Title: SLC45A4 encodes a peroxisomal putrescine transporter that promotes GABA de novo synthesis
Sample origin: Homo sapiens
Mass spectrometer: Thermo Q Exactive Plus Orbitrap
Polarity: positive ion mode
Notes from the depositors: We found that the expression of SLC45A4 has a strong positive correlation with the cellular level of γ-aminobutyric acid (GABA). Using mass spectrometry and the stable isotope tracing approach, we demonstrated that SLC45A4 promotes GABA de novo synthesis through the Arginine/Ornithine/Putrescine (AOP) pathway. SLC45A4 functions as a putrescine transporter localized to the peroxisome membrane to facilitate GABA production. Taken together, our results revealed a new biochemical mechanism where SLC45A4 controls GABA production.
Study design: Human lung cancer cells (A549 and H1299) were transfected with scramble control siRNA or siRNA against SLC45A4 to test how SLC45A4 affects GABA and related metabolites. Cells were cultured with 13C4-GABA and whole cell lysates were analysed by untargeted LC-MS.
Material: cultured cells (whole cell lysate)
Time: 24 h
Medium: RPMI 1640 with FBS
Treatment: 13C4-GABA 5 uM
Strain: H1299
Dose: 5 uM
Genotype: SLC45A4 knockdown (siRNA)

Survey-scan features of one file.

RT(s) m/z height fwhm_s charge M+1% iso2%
324 112.157 5.8e5 4 - - -
325 113.164 1.7e7 4 1 5 -
325 104.107 1.3e7 4 1 0 -
325 105.111 7.1e5 4 1 4 -
326 182.081 1.0e6 10 - - -
326 118.123 4.8e5 98 1 8 -
332 206.027 3.5e5 43 - - -
334 206.077 1.3e6 47 - - -
334 200.996 7.0e5 51 - - -
334 222.005 1.4e6 48 - - -
335 166.051 1.5e6 49 - - -
335 124.024 9.4e5 44 - - -
335 307.062 3.1e5 38 1 30 27
335 199.001 1.8e6 50 1 8 -
335 323.039 1.0e6 38 1 18 -
335 142.035 3.5e5 45 - - -
335 167.048 2.2e6 46 1 7 -
336 297.991 1.6e6 39 - - -
336 339.017 1.1e6 38 - - -
336 199.039 7.0e5 42 - - -
336 181.028 3.4e7 51 - - -
336 144.982 6.0e5 89 - - -
336 282.013 5.6e5 38 1 14 17
336 281.029 4.9e5 39 - - -
336 165.051 1.5e7 48 - - -
337 182.031 2.3e6 50 1 6 -
337 440.002 2.9e5 29 - - -
340 118.086 1.5e6 11 1 7 -
343 246.022 5.3e5 11 1 8 -
345 126.022 4.4e6 10 1 3 5
345 204.995 7.3e5 39 - - -
348 204.123 1.8e6 8 - - -
348 158.012 1.3e6 47 - - -
348 206.992 3.6e5 43 - - -
349 202.056 3.4e5 34 1 13 -
349 183.061 4.0e5 41 - - -
350 223.058 3.1e5 46 - - -
352 222.055 3.4e6 52 - - -
352 225.072 2.0e6 43 - - -
352 185.021 7.9e5 50 - - -
352 199.999 7.3e5 43 - - -
352 134.091 4.0e5 3 - - -
352 227.069 3.0e5 42 - - -
353 98.976 7.3e5 44 - - -
355 133.085 3.9e5 6 - - -
355 166.054 5.4e5 60 - - -
355 131.118 5.3e5 11 1 10 -
355 140.002 1.1e7 45 1 5 1
355 134.091 7.1e5 5 - - -
355 135.107 5.3e5 12 - - -
356 135.097 2.3e6 11 - - -
356 184.045 1.8e6 41 - - -
356 139.113 3.3e5 6 - - -
357 136.104 4.8e7 11 1 5 -
357 133.085 3.8e5 6 - - -
358 134.091 6.9e5 6 - - -
358 214.038 7.2e5 9 1 8 -
358 146.117 3.1e5 47 - - -
359 194.157 3.1e5 11 1 12 -
359 255.065 6.8e5 9 1 12 -
359 263.106 3.5e5 9 1 12 -
359 222.079 3.0e5 9 - - -
360 123.115 3.1e5 8 - - -
360 116.071 4.8e7 9 1 6 -
360 124.112 2.8e7 9 1 6 -
360 165.138 9.6e6 9 1 8 -
360 164.132 5.5e5 9 - - -
360 78.107 1.0e6 8 1 6 -
361 123.105 1.6e6 8 - - -
361 106.087 1.0e6 8 1 5 -
361 216.116 6.6e5 5 - - -
361 223.191 3.6e5 9 - - -
362 239.106 7.0e5 7 1 11 -
362 485.229 3.3e5 6 - - -
363 292.102 1.7e6 8 - - -
363 276.125 9.7e5 8 - - -
363 333.129 5.4e5 8 - - -
363 352.123 4.0e5 9 - - -
364 277.061 3.1e5 3 - - -
365 232.090 9.8e5 4 - - -
366 330.058 3.0e5 17 - - -
366 174.059 1.6e6 3 1 6 9
367 189.052 1.1e6 16 - - -
367 231.099 7.0e5 16 - - -
367 120.966 5.2e5 15 - - -
367 353.078 3.6e5 14 - - -
368 160.901 4.2e5 14 - - -
368 315.083 3.7e5 16 - - -
368 381.109 4.7e5 13 - - -
368 399.177 1.5e6 16 - - -
368 191.982 5.0e5 6 - - -
368 289.141 3.1e5 15 - - -
369 237.978 3.6e6 19 - - -
369 96.928 1.1e6 9 - - -
369 350.895 7.2e5 10 - - -
369 136.940 6.6e7 7 1 2 15
369 176.875 1.0e7 8 - - -
369 94.930 7.5e6 10 - - -
369 178.873 2.1e6 7 - - -
369 376.928 1.5e6 8 1 17 33
369 220.901 1.3e6 6 1 4 23
369 290.883 1.0e6 6 1 5 -
369 490.883 9.4e5 6 1 12 -
369 330.067 7.2e5 6 - - -
369 79.990 7.2e5 12 - - -
369 334.873 4.4e5 6 - - -
370 234.917 2.3e7 6 1 5 22
370 138.919 4.5e5 9 - - -
370 222.001 3.9e5 14 - - -
370 274.852 3.4e5 6 - - -
370 294.929 6.9e6 11 1 7 14
370 332.893 5.1e6 5 1 7 30
370 392.905 2.9e6 7 1 10 21
370 218.943 1.3e6 8 - - -
370 318.878 7.4e5 5 - - -
370 430.870 6.0e5 4 1 10 33
370 124.923 4.8e5 7 - - -
370 316.920 4.4e5 7 - - -
370 140.936 4.3e5 7 - - -
370 372.829 4.1e5 5 - - -
370 278.951 3.1e6 10 1 15 -
370 122.925 2.9e6 7 - - -
370 270.046 9.8e5 6 - - -
370 474.906 4.2e5 7 - - -
370 238.913 3.9e5 6 - - -
371 280.949 8.5e5 10 - - -
372 265.111 7.2e5 11 - - -
372 400.181 2.9e5 17 - - -
372 196.952 2.5e6 19 - - -
372 277.083 6.1e5 13 1 16 7
373 233.078 6.7e5 16 - - -
374 203.094 6.4e6 5 1 8 8
375 202.087 3.7e5 6 - - -
375 452.918 3.6e5 18 1 13 -
377 203.223 9.9e5 28 1 11 -
378 165.138 1.8e7 7 1 8 -
378 164.132 9.5e5 7 - - -
378 136.104 6.0e5 10 1 7 -
380 354.941 6.2e5 16 1 10 8
384 242.052 5.5e5 18 1 11 -
386 195.122 4.7e5 12 - - -
386 282.013 3.2e5 13 - - -
386 281.029 3.1e5 10 - - -
386 218.033 6.5e5 18 1 8 -
386 151.096 4.0e5 12 1 8 -
387 297.991 1.3e6 12 1 9 -
387 339.017 8.4e5 11 1 12 -
387 323.039 5.5e5 13 - - -
387 121.073 4.1e5 6 - - -
387 136.062 3.0e5 14 - - -
387 158.996 4.5e5 17 - - -
387 193.143 3.1e5 13 - - -
387 200.023 8.6e6 19 1 6 -
387 241.049 6.0e6 21 - - -
387 260.044 5.5e5 19 - - -
387 119.066 3.2e5 5 - - -
388 120.070 2.0e7 5 1 0 -
388 144.982 4.0e5 15 - - -
388 118.086 3.0e5 14 - - -
389 278.955 1.0e6 3 1 7 -
389 338.967 7.6e5 3 1 9 -
389 379.993 4.4e5 4 1 14 -
389 420.970 7.3e5 3 1 12 -
389 198.989 4.4e5 5 - - -
389 404.992 3.6e5 3 1 22 15
389 78.956 3.1e5 4 - - -
390 206.027 1.7e6 5 1 11 15
390 120.966 1.6e6 4 - - -
390 144.927 1.1e6 3 - - -
390 360.958 4.3e5 3 - - -
390 273.167 3.1e5 4 - - -
390 173.078 9.6e5 4 1 6 -
390 223.008 7.1e5 5 1 12 -
390 215.125 6.9e5 4 1 12 -
390 217.104 6.0e5 4 - - -
390 261.109 5.9e5 5 1 15 -
390 502.972 5.0e5 20 - - -
390 247.003 3.4e6 7 1 12 15
390 202.969 2.7e6 4 1 5 8
390 302.973 1.3e6 3 1 7 -
390 142.051 8.0e5 3 - - -
390 168.946 6.9e5 3 - - -
390 234.917 6.4e5 3 - - -
390 242.962 4.2e5 4 - - -
390 296.918 2.9e5 2 - - -
391 450.948 3.6e5 3 - - -
391 164.033 7.6e5 2 - - -
391 466.979 4.9e5 3 - - -
391 308.933 3.9e5 3 - - -
391 365.135 3.6e5 5 - - -
391 270.956 3.1e5 4 - - -
391 284.972 3.0e6 5 1 7 -
391 329.006 2.7e6 19 - - -
391 411.009 1.6e6 18 - - -
391 316.920 4.7e5 3 - - -
391 272.956 3.0e5 3 - - -
392 366.975 1.2e6 7 1 10 -
392 493.012 9.4e5 16 1 30 -
392 480.926 4.1e5 4 - - -
392 144.984 4.0e5 2 - - -
392 868.957 3.0e5 2 - - -
392 509.993 4.8e5 16 - - -
392 414.955 3.0e5 4 - - -
393 448.978 6.8e5 6 - - -
393 330.968 4.1e5 19 - - -
393 331.004 3.5e5 7 - - -
393 600.968 3.1e5 14 - - -
393 658.960 3.5e5 3 - - -
393 530.980 3.2e5 5 - - -
393 496.958 3.2e5 15 - - -
394 621.975 9.9e5 10 - - -
394 796.956 5.4e5 9 - - -
394 635.002 3.7e5 8 2 53 -
394 591.996 3.5e5 15 - - -
394 826.478 3.4e5 8 - - -
394 105.026 3.1e5 3 - - -
394 172.979 6.8e6 12 - - -
394 890.939 3.9e5 11 - - -
394 878.959 3.7e5 9 2 57 -
394 294.963 3.4e5 14 - - -
394 691.494 9.0e5 7 - - -
394 744.476 5.8e5 8 - - -
394 786.954 4.6e5 13 - - -
394 763.019 4.1e5 6 - - -
395 187.998 1.1e7 13 - - -
395 352.004 9.6e6 10 - - -
395 418.988 5.8e6 9 1 12 -
395 90.977 5.6e6 13 - - -
395 516.986 3.7e6 12 - - -
395 519.980 9.2e5 7 - - -
395 813.996 8.9e5 6 - - -
395 337.988 6.7e5 10 - - -
395 390.993 5.9e5 13 - - -
395 724.986 4.2e5 7 - - -
395 531.960 4.0e5 9 - - -
395 919.003 3.3e5 9 - - -
395 740.964 3.1e5 10 - - -
395 146.019 1.7e7 13 1 5 -
395 731.994 1.6e6 7 1 18 -
395 720.013 1.3e6 5 - - -
395 672.995 1.2e6 13 - - -
395 560.981 9.5e5 8 - - -
395 825.977 7.9e5 7 1 22 -
395 638.513 5.5e5 5 - - -
395 687.984 5.0e5 9 - - -
395 728.985 4.8e5 8 2 45 -
395 769.986 3.7e5 5 - - -
395 695.965 3.6e5 8 - - -
395 717.005 3.4e5 7 - - -
395 989.981 3.2e5 5 - - -
395 781.967 3.1e5 9 - - -
395 500.991 3.7e6 9 1 14 -
395 664.997 1.7e6 8 1 20 -
395 240.967 6.8e5 9 - - -
395 773.497 4.8e5 5 - - -
395 785.477 4.1e5 6 2 151 -
395 590.002 4.0e5 3 - - -
395 631.003 3.9e5 6 - - -
395 657.018 3.2e5 11 - - -
395 843.518 3.1e5 4 - - -
395 758.006 2.9e5 6 - - -
395 594.001 2.9e5 7 - - -
396 268.998 2.5e8 11 1 7 -
396 351.001 1.1e8 10 - - -
396 433.004 6.7e7 9 1 11 2
396 515.007 3.9e7 9 1 13 -
396 679.012 1.4e7 8 1 16 4
396 336.985 7.8e6 10 - - -
396 761.015 7.0e6 7 1 22 -
396 567.989 5.6e6 8 2 34 -
396 702.973 5.0e6 10 - - -
396 843.017 4.0e6 7 1 24 -
396 598.013 3.6e6 8 1 22 -
396 690.992 2.1e6 7 - - -
396 925.020 2.0e6 6 1 28 -
396 527.489 1.6e6 7 - - -
396 638.011 1.4e6 5 - - -
396 679.514 6.2e5 5 - - -
396 575.015 5.6e5 14 - - -
396 814.498 5.4e5 5 - - -
396 837.001 4.8e5 10 - - -
396 720.515 4.2e5 6 - - -
396 676.004 4.2e5 4 - - -
396 884.018 4.0e5 5 - - -
396 713.005 3.7e5 6 - - -
396 736.967 3.5e5 7 - - -
396 680.987 3.3e5 13 - - -
396 818.969 3.3e5 3 - - -
396 561.483 3.0e5 7 - - -
396 376.966 2.9e5 11 - - -
396 104.993 2.8e8 14 1 0 -
396 186.995 2.5e8 13 - - -
396 254.982 2.1e7 11 1 6 -
396 538.968 7.8e6 11 - - -
396 105.996 6.3e6 14 - - -
396 526.987 5.6e6 8 - - -
396 649.991 3.0e6 7 1 12 -
396 866.978 2.3e6 8 - - -
396 609.491 1.2e6 7 2 39 -
396 948.981 1.2e6 8 1 30 -
396 746.999 1.1e6 7 - - -
396 650.493 9.9e5 7 - - -
396 642.983 7.6e5 5 - - -
396 556.008 6.7e5 5 - - -
396 802.015 6.5e5 5 1 17 -
396 703.474 5.3e5 9 - - -
396 754.006 4.0e5 5 2 56 -
396 908.480 3.5e5 6 - - -
396 654.965 3.3e5 9 - - -
396 937.000 3.2e5 5 2 64 -
396 795.007 2.9e5 6 - - -
396 806.989 2.9e5 6 - - -
396 582.994 2.5e6 8 1 17 -
396 829.002 6.6e5 7 1 29 -
396 854.998 6.2e5 6 2 57 -
396 597.511 5.0e5 5 - - -
396 674.454 2.9e5 9 - - -
397 597.009 2.2e7 8 - - -
397 374.962 1.0e7 14 - - -
397 271.002 3.3e6 11 - - -
397 579.969 2.1e6 10 - - -
397 228.021 1.5e6 11 - - -
397 743.974 1.4e6 8 1 17 -
397 517.011 1.2e6 8 1 13 -
397 754.998 7.6e5 11 - - -
397 605.981 7.2e5 11 - - -
397 601.982 7.2e5 7 - - -
397 732.495 6.9e5 6 - - -
397 646.983 6.3e5 10 - - -
397 895.999 5.8e5 5 - - -
397 683.985 5.3e5 7 - - -
397 572.962 4.1e5 10 - - -
397 911.005 3.9e5 7 - - -
397 761.516 3.8e5 5 - - -
397 765.987 3.7e5 6 - - -
397 568.975 3.5e5 10 - - -
397 960.960 3.1e5 6 - - -
397 691.996 3.1e5 4 - - -
397 620.970 6.3e6 10 - - -
397 456.965 4.5e6 13 1 12 4
397 608.990 3.5e6 7 - - -
397 497.966 1.7e6 11 1 9 -
397 165.013 1.6e6 13 - - -
397 485.986 1.4e6 8 - - -
397 106.997 1.3e6 13 - - -
397 772.995 1.2e6 6 - - -
397 434.984 1.1e6 13 - - -
397 598.989 8.7e5 10 - - -
397 703.977 8.2e5 9 1 26 -
397 539.469 6.6e5 10 - - -
397 606.955 6.1e5 11 - - -
397 498.468 5.0e5 10 - - -
397 568.993 4.6e5 5 - - -
397 867.982 4.5e5 9 - - -
397 770.960 4.3e5 9 - - -
397 672.004 3.8e5 6 2 50 -
397 802.517 3.2e5 5 - - -
397 784.976 3.4e6 9 - - -
397 188.999 2.1e6 13 - - -
397 353.005 1.9e6 10 - - -
397 661.972 1.7e6 9 - - -
397 621.472 6.3e5 9 - - -
397 472.996 5.5e5 10 - - -
397 662.474 5.5e5 10 - - -
397 907.980 5.0e5 6 - - -
397 777.967 3.4e5 6 - - -
397 539.972 9.0e5 10 1 27 -
397 375.965 8.9e5 13 - - -
397 524.952 6.9e5 11 - - -
397 301.141 5.4e5 16 - - -
397 486.487 3.7e5 7 - - -
398 292.959 1.7e7 15 - - -
398 517.990 4.7e5 11 1 33 -
398 613.963 3.9e5 8 - - -
398 527.991 3.7e5 8 - - -
398 256.987 3.4e5 11 - - -
398 867.480 3.3e5 7 - - -
398 565.482 2.9e5 11 - - -
398 714.953 7.8e5 10 - - -
398 442.949 3.6e5 11 - - -
398 564.980 9.7e5 11 - - -
398 755.955 6.7e5 10 - - -
398 360.946 6.1e5 14 - - -
399 673.952 8.5e5 11 - - -
399 632.951 8.3e5 11 2 45 -
399 550.948 7.4e5 12 - - -
399 688.958 5.2e5 10 - - -
399 715.455 3.2e5 8 - - -
399 104.958 3.1e5 4 - - -
399 129.957 3.1e5 12 - - -
399 293.962 1.1e6 14 - - -
399 837.957 5.0e5 9 1 29 -
399 860.962 3.7e5 13 - - -
399 226.987 1.6e7 16 1 5 -
399 508.990 3.2e6 16 - - -
399 591.950 7.7e5 12 2 36 -
399 580.471 6.5e5 9 - - -
399 726.934 5.2e5 12 - - -
399 685.933 4.0e5 8 - - -
399 950.958 3.1e5 11 - - -
